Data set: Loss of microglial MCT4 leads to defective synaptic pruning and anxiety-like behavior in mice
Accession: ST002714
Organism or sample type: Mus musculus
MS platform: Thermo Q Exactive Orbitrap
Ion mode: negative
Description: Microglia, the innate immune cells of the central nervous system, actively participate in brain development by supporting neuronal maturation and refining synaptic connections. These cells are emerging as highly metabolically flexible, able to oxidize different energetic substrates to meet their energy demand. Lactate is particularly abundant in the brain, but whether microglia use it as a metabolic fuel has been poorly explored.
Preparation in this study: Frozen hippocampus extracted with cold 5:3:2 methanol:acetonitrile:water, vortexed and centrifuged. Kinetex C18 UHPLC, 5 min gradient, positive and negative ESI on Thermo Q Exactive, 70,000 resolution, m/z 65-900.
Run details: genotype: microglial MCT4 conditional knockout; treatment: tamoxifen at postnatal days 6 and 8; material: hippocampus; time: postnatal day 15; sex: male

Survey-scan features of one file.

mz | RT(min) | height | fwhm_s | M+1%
442.935 | 0.77 | 4.4e4 | 3 | -
332.958 | 0.77 | 4.0e4 | 2 | -
141.007 | 0.77 | 3.7e4 | 3 | -
428.976 | 0.77 | 3.7e4 | 2 | -
510.922 | 0.77 | 3.6e4 | 3 | -
331.000 | 0.77 | 3.6e4 | 3 | -
412.946 | 0.77 | 3.4e4 | 2 | -
229.059 | 0.77 | 3.4e4 | 6 | -
444.893 | 0.77 | 3.4e4 | 5 | -
446.909 | 0.77 | 3.3e4 | 5 | -
299.006 | 0.77 | 3.2e4 | 8 | -
414.961 | 0.77 | 2.7e4 | 1 | -
414.904 | 0.77 | 2.6e4 | 2 | -
594.884 | 0.77 | 2.6e4 | 3 | -
360.953 | 0.77 | 2.6e4 | 4 | -
328.984 | 0.77 | 2.5e4 | 2 | -
496.907 | 0.77 | 2.5e4 | 2 | -
512.880 | 0.77 | 2.5e4 | 2 | -
430.877 | 0.77 | 2.4e4 | 2 | -
318.921 | 0.77 | 2.2e4 | 2 | -
262.976 | 0.77 | 2.1e4 | 4 | -
298.931 | 0.77 | 2.0e4 | 5 | -
348.874 | 0.77 | 1.9e4 | 2 | -
384.950 | 0.77 | 1.4e4 | 2 | -
207.968 | 0.77 | 1.2e4 | 2 | -
123.979 | 0.77 | 1.1e4 | 2 | -
282.957 | 0.77 | 9.1e3 | 3 | -
194.988 | 0.78 | 8.3e4 | 4 | -
276.991 | 0.78 | 8.0e4 | 4 | -
444.950 | 0.78 | 6.1e4 | 3 | -
129.004 | 0.78 | 4.8e4 | 5 | -
345.015 | 0.78 | 4.2e4 | 3 | -
442.992 | 0.78 | 3.4e4 | 3 | -
526.896 | 0.78 | 3.4e4 | 4 | -
426.961 | 0.78 | 3.0e4 | 2 | -
358.995 | 0.78 | 2.7e4 | 3 | -
610.857 | 0.78 | 2.2e4 | 5 | -
592.925 | 0.78 | 2.1e4 | 2 | -
676.886 | 0.78 | 1.5e4 | 2 | -
364.945 | 0.78 | 1.5e4 | 5 | -
508.964 | 0.78 | 1.3e4 | 2 | -
169.061 | 0.78 | 1.1e4 | 4 | -
373.010 | 0.79 | 7.3e4 | 3 | -
608.899 | 0.79 | 3.3e4 | 3 | -
524.938 | 0.79 | 3.3e4 | 3 | -
456.972 | 0.79 | 3.0e4 | 3 | -
542.928 | 0.79 | 2.2e4 | 3 | -
455.013 | 0.79 | 1.8e4 | 2 | -
240.973 | 0.79 | 1.7e4 | 6 | -
458.909 | 0.79 | 3.3e4 | 4 | -
704.917 | 0.79 | 1.3e4 | 2 | -
295.963 | 0.79 | 1.1e4 | 3 | -
474.940 | 0.80 | 9.4e4 | 4 | -
485.003 | 0.80 | 9.0e4 | 3 | 17
374.968 | 0.80 | 9.0e4 | 3 | -
582.980 | 0.80 | 8.4e4 | 2 | 18
458.966 | 0.80 | 8.2e4 | 3 | -
470.987 | 0.80 | 7.5e4 | 3 | -
568.964 | 0.80 | 7.2e4 | 3 | -
460.924 | 0.80 | 6.5e4 | 5 | -
472.945 | 0.80 | 6.3e4 | 3 | -
586.896 | 0.80 | 6.2e4 | 3 | -
243.075 | 0.80 | 6.0e4 | 4 | -
570.922 | 0.80 | 5.4e4 | 3 | -
666.941 | 0.80 | 5.2e4 | 3 | -
624.873 | 0.80 | 5.1e4 | 3 | -
638.888 | 0.80 | 4.8e4 | 3 | -
540.912 | 0.80 | 4.2e4 | 4 | -
137.995 | 0.80 | 4.2e4 | 6 | -
554.948 | 0.80 | 3.9e4 | 3 | -
668.899 | 0.80 | 3.9e4 | 3 | -
780.891 | 0.80 | 3.6e4 | 2 | -
622.915 | 0.80 | 3.4e4 | 3 | -
323.958 | 0.80 | 3.3e4 | 4 | -
722.849 | 0.80 | 3.3e4 | 3 | -
720.891 | 0.80 | 3.2e4 | 3 | -
278.950 | 0.80 | 3.1e4 | 6 | -
652.925 | 0.80 | 2.9e4 | 2 | -
556.943 | 0.80 | 2.9e4 | 3 | -
778.933 | 0.80 | 2.8e4 | 2 | -
552.990 | 0.80 | 2.8e4 | 2 | -
533.928 | 0.80 | 2.8e4 | 2 | -
706.876 | 0.80 | 2.8e4 | 3 | -
764.918 | 0.80 | 2.7e4 | 2 | -
650.967 | 0.80 | 2.6e4 | 3 | -
469.028 | 0.80 | 2.6e4 | 2 | -
567.006 | 0.80 | 2.4e4 | 2 | -
664.983 | 0.80 | 2.3e4 | 2 | -
558.902 | 0.80 | 2.3e4 | 3 | -
606.941 | 0.80 | 2.1e4 | 2 | -
171.026 | 0.80 | 2.0e4 | 5 | -
526.953 | 0.80 | 2.0e4 | 2 | -
684.913 | 0.80 | 2.0e4 | 2 | -
556.907 | 0.80 | 2.0e4 | 3 | -
604.869 | 0.80 | 1.9e4 | 3 | -
804.852 | 0.80 | 1.9e4 | 2 | -
748.943 | 0.80 | 1.8e4 | 2 | -
460.963 | 0.80 | 1.7e4 | 2 | -
458.929 | 0.80 | 1.7e4 | 4 | -
692.860 | 0.80 | 1.6e4 | 3 | -
